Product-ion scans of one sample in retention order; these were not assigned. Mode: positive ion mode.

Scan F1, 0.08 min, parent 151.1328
        Mass    INTENSITY
-------------------------
      94.068          458
     106.064          996
     113.966          419
     118.066          505
     120.080          651
     132.000          511
     134.097         1747
     135.104         9999
     136.108         1023
     151.131         1083

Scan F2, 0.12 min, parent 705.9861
        Mass    INTENSITY
-------------------------
     433.918          698
     542.110          723
     554.445          673
     562.018          785
     579.665          848
     602.020         1384
     622.019          748
     644.004         9999
     645.019         1272
     659.993          710

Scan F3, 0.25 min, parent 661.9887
        Mass    INTENSITY
-------------------------
     393.835          735
     483.003          704
     547.634          582
     571.020          612
     581.997          531
     597.140          551
     640.992          939
     643.497          673
     659.982         9999
     661.986         1020

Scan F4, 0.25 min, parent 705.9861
        Mass    INTENSITY
-------------------------
     283.977         2582
     432.945         2436
     540.014         2181
     582.013         3309
     596.348         2181
     602.023         5309
     608.854         2181
     644.009         9999
     645.019         2254
     659.958         2617

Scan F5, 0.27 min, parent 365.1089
        Mass    INTENSITY
-------------------------
     185.044         1028
     202.949          575
     203.052         2510
     206.900          431
     214.920          467
     278.978          453
     315.224          532
     334.968          453
     363.116          446
     365.105         9999

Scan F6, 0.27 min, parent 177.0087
        Mass    INTENSITY
-------------------------
      88.017         1305
      96.018         1305
     115.978         1640
     118.087         9999
     119.091         1324
     131.003         4189
     134.003         2649
     137.020         1581
     149.012         2174
     158.962         1522

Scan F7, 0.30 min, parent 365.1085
        Mass    INTENSITY
-------------------------
     185.041         1246
     203.052         1071
     208.989          743
     231.085          798
     237.875          743
     269.012          831
     272.019         1289
     278.025          809
     327.190          798
     365.105         9999

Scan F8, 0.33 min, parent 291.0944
        Mass    INTENSITY
-------------------------
     131.002         1180
     142.039         1409
     155.053         9999
     156.052         1214
     161.054         1197
     172.968         1144
     183.054         1144
     193.020         1180
     219.039         1180
     252.033         1214

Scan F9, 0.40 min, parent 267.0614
        Mass    INTENSITY
-------------------------
     119.035          711
     136.061         9999
     137.045         6030
     141.015         1880
     152.029         1719
     155.031          591
     156.977          493
     208.081          746
     247.006          788
     267.058         4113

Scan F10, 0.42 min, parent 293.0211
        Mass    INTENSITY
-------------------------
     137.045         3669
     156.980         6816
     159.025         2761
     172.952         2802
     174.991         9999
     190.961         2519
     193.002         5766
     235.089         4416
     275.009         7055
     276.007         2178

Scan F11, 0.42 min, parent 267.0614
        Mass    INTENSITY
-------------------------
     119.034          585
     136.061         9999
     137.046         1011
     141.016          509
     152.030          488
     267.058         1039

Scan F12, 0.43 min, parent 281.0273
        Mass    INTENSITY
-------------------------
     138.005         1133
     149.021         1189
     152.055         2098
     153.017         1734
     162.997         9999
     174.019         1049
     181.007         7133
     217.008         1566
     235.018         1258
     263.012         2531

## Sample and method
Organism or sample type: Actinomyces naeslundii
Acquired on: maXis
Study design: Oral bacterial isolate Actinomyces naeslundii was grown anaerobically in SHI medium and sampled at several time points to profile secreted peptidic small molecules by LC-MS/MS. The design compares extracts at different growth times, with two replicates each.
Sample: material: bacterial culture extract; medium: SHI medium
Project: Actinomyces naeslundi oral isolate
Keywords: oral bacteria lcms
